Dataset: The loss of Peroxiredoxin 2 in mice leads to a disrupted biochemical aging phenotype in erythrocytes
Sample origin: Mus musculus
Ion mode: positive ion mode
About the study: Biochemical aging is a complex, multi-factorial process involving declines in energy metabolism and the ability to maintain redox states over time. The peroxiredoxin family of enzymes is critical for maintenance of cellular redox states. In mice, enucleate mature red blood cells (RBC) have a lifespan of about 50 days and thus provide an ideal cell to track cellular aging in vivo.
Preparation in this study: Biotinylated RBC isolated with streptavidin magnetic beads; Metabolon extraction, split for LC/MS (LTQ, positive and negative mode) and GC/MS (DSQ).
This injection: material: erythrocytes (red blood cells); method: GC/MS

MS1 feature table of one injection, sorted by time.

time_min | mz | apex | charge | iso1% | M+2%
10.03 | 297.6 | 6.6e4 | - | - | -
10.03 | 301.1 | 2.9e5 | - | - | -
10.03 | 211.1 | 2.7e5 | - | - | -
10.03 | 328.1 | 2.6e5 | 1 | 32 | -
10.03 | 70.9 | 2.6e5 | - | - | -
10.03 | 160.1 | 2.2e5 | - | - | -
10.03 | 203.2 | 2.1e5 | - | - | -
10.03 | 89.1 | 2.1e5 | - | - | -
10.03 | 212.1 | 2.1e5 | - | - | -
10.03 | 213.2 | 1.9e5 | - | - | -
10.03 | 223.3 | 1.9e5 | - | - | -
10.03 | 214.3 | 1.7e5 | - | - | -
10.03 | 163.1 | 1.6e5 | - | - | -
10.03 | 303.2 | 1.5e5 | 1 | 19 | -
10.03 | 70.1 | 1.3e5 | - | - | -
10.03 | 89.9 | 1.2e5 | - | - | -
10.03 | 204.1 | 1.2e5 | - | - | -
10.03 | 176.2 | 1.1e5 | - | - | -
10.03 | 195.7 | 1.1e5 | - | - | -
10.03 | 330.2 | 1.0e5 | 1 | 28 | -
10.03 | 129.1 | 1.0e5 | - | - | -
10.03 | 55.2 | 9.3e4 | - | - | -
10.03 | 150.1 | 8.5e4 | - | - | -
10.03 | 116.0 | 8.2e4 | - | - | -
10.03 | 98.3 | 8.0e4 | - | - | -
10.03 | 153.1 | 7.9e4 | - | - | -
10.03 | 63.1 | 7.5e4 | - | - | -
10.03 | 194.1 | 7.0e4 | - | - | -
10.03 | 138.4 | 7.0e4 | - | - | -
10.03 | 88.1 | 6.7e4 | - | - | -
10.03 | 215.4 | 3.4e5 | - | - | -
10.03 | 224.1 | 3.3e5 | - | - | -
10.03 | 58.1 | 2.6e5 | - | - | -
10.03 | 102.1 | 2.4e5 | - | - | -
10.03 | 86.1 | 2.1e5 | - | - | -
10.03 | 77.0 | 2.0e5 | - | - | -
10.03 | 115.0 | 2.0e5 | - | - | -
10.03 | 91.0 | 1.7e5 | - | - | -
10.03 | 210.1 | 1.6e5 | - | - | -
10.03 | 191.1 | 1.5e5 | - | - | -
10.03 | 213.9 | 1.3e5 | - | - | -
10.03 | 144.0 | 1.2e5 | - | - | -
10.03 | 174.2 | 1.2e5 | - | - | -
10.03 | 57.1 | 1.1e5 | - | - | -
10.03 | 90.2 | 1.1e5 | - | - | -
10.03 | 56.1 | 9.8e4 | - | - | -
10.03 | 61.0 | 9.5e4 | - | - | -
10.03 | 196.2 | 9.2e4 | - | - | -
10.03 | 175.2 | 9.0e4 | - | - | -
10.03 | 93.1 | 8.5e4 | - | - | -
10.03 | 128.1 | 8.1e4 | - | - | -
10.03 | 84.0 | 7.6e4 | - | - | -
10.03 | 198.1 | 7.3e4 | - | - | -
10.03 | 65.1 | 6.9e4 | - | - | -
10.04 | 86.2 | 9.6e4 | - | - | -
10.04 | 159.4 | 7.7e4 | - | - | -
10.04 | 114.3 | 6.9e4 | - | - | -
10.04 | 117.9 | 6.5e4 | - | - | -
10.05 | 206.4 | 1.2e5 | - | - | -
10.06 | 71.0 | 7.7e4 | - | - | -
10.07 | 217.2 | 3.1e5 | - | - | -
10.07 | 279.3 | 2.5e5 | - | - | -
10.07 | 238.1 | 1.2e5 | - | - | -
10.07 | 58.1 | 1.2e5 | - | - | -
10.07 | 85.0 | 1.1e5 | - | - | -
10.07 | 166.0 | 9.8e4 | - | - | -
10.07 | 70.1 | 9.8e4 | - | - | -
10.07 | 180.2 | 9.6e4 | - | - | -
10.07 | 192.2 | 9.3e4 | - | - | -
10.07 | 172.2 | 7.4e4 | - | - | -
10.07 | 165.1 | 7.2e4 | - | - | -
10.07 | 55.1 | 6.7e4 | - | - | -
10.07 | 189.4 | 6.7e4 | - | - | -
10.07 | 122.9 | 6.7e4 | - | - | -
10.07 | 84.0 | 2.3e5 | - | - | -
10.07 | 263.5 | 2.2e5 | - | - | -
10.07 | 193.2 | 2.1e5 | - | - | -
10.07 | 125.0 | 1.3e5 | - | - | -
10.07 | 181.1 | 1.0e5 | - | - | -
10.07 | 66.1 | 9.5e4 | - | - | -
10.07 | 59.0 | 9.0e4 | - | - | -
10.07 | 262.5 | 8.7e4 | - | - | -
10.07 | 56.1 | 8.1e4 | - | - | -
10.07 | 249.3 | 8.1e4 | 1 | 21 | -
10.07 | 111.1 | 8.0e4 | - | - | -
10.07 | 235.1 | 7.5e4 | - | - | -
10.07 | 57.0 | 7.4e4 | - | - | -
10.07 | 222.1 | 7.2e4 | - | - | -
10.07 | 194.2 | 7.1e4 | - | - | -
10.07 | 239.1 | 6.9e4 | - | - | -
10.08 | 96.1 | 6.5e4 | - | - | -
10.10 | 241.1 | 8.0e4 | - | - | -
10.11 | 257.2 | 3.0e5 | 1 | 26 | 12
10.11 | 146.6 | 1.8e5 | - | - | -
10.11 | 229.1 | 1.5e5 | 1 | 23 | -
10.11 | 361.3 | 1.4e5 | 1 | 30 | -
10.11 | 72.1 | 1.9e5 | - | - | -
10.11 | 273.2 | 1.7e5 | - | - | -
10.11 | 272.2 | 6.8e4 | - | - | -
10.11 | 145.4 | 6.5e4 | - | - | -
